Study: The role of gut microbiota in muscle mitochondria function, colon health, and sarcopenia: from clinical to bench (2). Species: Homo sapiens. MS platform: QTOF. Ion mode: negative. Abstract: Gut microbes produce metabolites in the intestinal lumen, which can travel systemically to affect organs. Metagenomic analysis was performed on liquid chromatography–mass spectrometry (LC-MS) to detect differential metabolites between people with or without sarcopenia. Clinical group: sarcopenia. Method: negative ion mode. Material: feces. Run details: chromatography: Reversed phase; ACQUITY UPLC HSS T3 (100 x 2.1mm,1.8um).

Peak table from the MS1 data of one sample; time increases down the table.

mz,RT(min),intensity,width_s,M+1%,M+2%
162.060,1.12,1.0e3,2,-,-
174.077,1.12,9.7e2,4,-,-
182.046,1.12,9.2e2,2,-,-
459.144,1.12,8.7e2,2,-,-
187.071,1.12,8.7e2,2,-,-
226.082,1.12,7.6e2,2,-,-
313.140,1.12,7.4e2,2,-,-
147.030,1.12,7.3e2,9,-,-
133.051,1.12,7.2e2,3,-,-
205.071,1.12,7.2e2,3,-,-
124.015,1.12,6.8e2,2,-,-
289.140,1.12,6.5e2,2,-,-
191.056,1.12,6.5e2,4,-,-
178.087,1.12,6.1e2,2,-,-
323.097,1.12,6.0e2,2,-,-
300.119,1.12,6.0e2,3,-,-
160.062,1.12,5.7e2,3,-,-
108.046,1.12,5.7e2,3,-,-
168.066,1.12,5.4e2,4,-,-
319.120,1.12,5.3e2,2,-,-
359.124,1.12,4.7e2,2,-,-
150.041,1.12,4.7e2,2,-,-
432.127,1.12,4.2e2,2,-,-
163.040,1.12,4.2e2,3,-,-
129.020,1.12,3.9e2,2,-,-
301.104,1.12,3.9e2,4,-,-
258.107,1.12,3.7e2,2,-,-
290.088,1.12,3.6e2,4,-,-
138.056,1.12,2.9e2,6,-,-
100.077,1.13,1.2e3,3,-,-
245.114,1.13,1.2e3,6,-,-
386.093,1.13,9.5e2,3,-,-
214.072,1.13,9.3e2,2,-,-
189.076,1.13,8.6e2,7,-,-
82.954,1.13,8.0e2,3,-,-
143.045,1.13,7.2e2,2,-,-
173.045,1.13,6.6e2,8,-,-
274.093,1.13,5.6e2,3,-,-
231.135,1.13,5.4e2,2,-,-
272.079,1.13,5.1e2,7,-,-
